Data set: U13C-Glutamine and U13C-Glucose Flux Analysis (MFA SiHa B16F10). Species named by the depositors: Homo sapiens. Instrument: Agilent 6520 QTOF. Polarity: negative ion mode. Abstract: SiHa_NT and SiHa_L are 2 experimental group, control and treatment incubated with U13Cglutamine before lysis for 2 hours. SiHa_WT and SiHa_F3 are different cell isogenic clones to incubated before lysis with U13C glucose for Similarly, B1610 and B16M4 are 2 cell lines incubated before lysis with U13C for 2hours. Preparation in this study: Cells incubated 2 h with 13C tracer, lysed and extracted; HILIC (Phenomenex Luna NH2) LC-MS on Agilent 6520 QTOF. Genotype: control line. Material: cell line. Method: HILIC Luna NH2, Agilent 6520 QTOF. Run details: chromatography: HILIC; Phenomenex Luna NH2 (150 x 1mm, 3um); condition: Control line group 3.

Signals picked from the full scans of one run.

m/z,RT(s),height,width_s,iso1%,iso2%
220.065,691,9.9e2,46,-,-
406.159,692,3.6e3,56,-,-
710.895,692,2.8e3,62,-,-
552.033,692,2.6e3,55,-,-
466.176,692,1.8e3,53,-,-
668.994,692,1.6e3,35,-,-
652.882,692,1.2e3,6,-,-
451.987,692,1.2e3,6,-,-
648.908,692,1.1e3,12,-,-
586.995,693,2.3e3,62,-,-
127.001,694,3.1e3,77,-,-
118.970,694,1.5e3,61,-,-
814.886,694,1.5e3,63,-,-
715.021,695,3.3e3,15,-,-
630.946,695,1.4e3,42,-,-
392.289,695,1.3e3,56,-,-
528.956,695,1.2e3,23,-,-
422.992,696,3.8e3,77,-,-
146.028,696,3.0e3,48,-,-
224.022,696,2.6e3,64,-,-
856.961,696,1.5e3,50,-,-
291.102,696,1.4e3,40,-,-
389.308,696,1.4e3,54,-,-
681.949,696,1.1e3,27,-,-
134.046,696,1.1e3,36,-,-
389.029,697,1.8e3,38,-,-
652.873,697,1.5e3,26,-,-
407.157,697,1.4e3,47,-,-
277.120,697,1.3e3,36,-,-
902.984,697,1.3e3,12,-,-
540.911,697,1.1e3,22,-,-
697.971,697,1.0e3,14,-,-
732.890,698,1.9e3,19,-,-
654.914,698,1.6e3,18,-,-
608.976,698,1.5e3,20,-,-
289.066,698,1.4e3,42,-,-
798.921,698,1.3e3,58,-,-
797.032,698,1.3e3,36,-,-
302.951,698,1.2e3,17,-,-
478.972,698,1.1e3,48,-,-
770.869,698,1.0e3,17,-,-
715.032,699,3.7e3,16,-,-
522.943,699,3.1e3,45,-,-
820.990,699,2.6e3,35,33,-
526.978,699,2.5e3,59,-,-
257.047,699,2.1e3,141,-,-
259.112,699,2.0e3,25,-,-
622.900,699,1.4e3,20,-,-
211.070,699,1.3e3,21,-,-
697.985,699,1.2e3,14,-,-
258.047,699,1.0e3,13,-,-
880.920,699,1.0e3,18,-,-
382.200,699,1.0e3,38,-,-
59.085,700,1.7e3,32,-,-
704.898,700,1.4e3,11,-,-
396.972,700,1.3e3,22,-,-
402.989,700,1.3e3,28,-,-
572.920,700,1.2e3,37,-,-
286.101,700,1.1e3,39,-,-
475.298,700,1.1e3,15,-,-
774.959,701,2.1e3,52,-,-
634.033,701,1.9e3,39,-,-
720.943,701,1.7e3,47,-,-
982.996,701,1.3e3,58,-,-
447.269,701,1.2e3,33,-,-
690.982,701,1.2e3,9,-,-
448.263,701,1.1e3,34,-,-
334.140,702,1.5e3,20,-,-
451.981,702,1.4e3,54,-,-
208.071,702,1.4e3,49,-,-
708.896,702,1.4e3,38,-,-
926.952,702,1.1e3,17,-,-
232.923,702,1.0e3,16,-,-
358.944,703,3.7e3,120,-,-
604.939,703,2.2e3,34,-,-
412.995,703,1.7e3,76,-,-
610.948,703,1.6e3,49,-,-
548.952,703,1.4e3,57,-,-
796.946,703,1.4e3,26,-,-
391.288,704,3.6e3,136,-,-
493.992,704,3.1e3,70,50,-
762.956,704,2.8e3,55,-,-
956.946,704,2.1e3,11,-,-
732.882,704,1.7e3,10,59,-
600.236,704,1.4e3,38,-,-
540.904,704,1.2e3,7,-,-
690.964,704,1.2e3,11,-,-
471.032,704,1.1e3,34,-,-
202.048,704,1.1e3,19,-,-
346.018,705,3.1e3,86,-,-
428.021,705,2.2e3,73,-,-
657.994,705,1.9e3,54,-,-
608.970,705,1.4e3,14,-,-
634.923,705,1.3e3,78,-,-
272.101,705,1.2e3,38,-,-
591.013,706,2.9e3,42,-,-
533.984,706,1.6e3,37,-,-
494.299,706,1.4e3,44,48,-
320.974,706,1.3e3,29,-,-
263.101,706,1.2e3,44,-,-
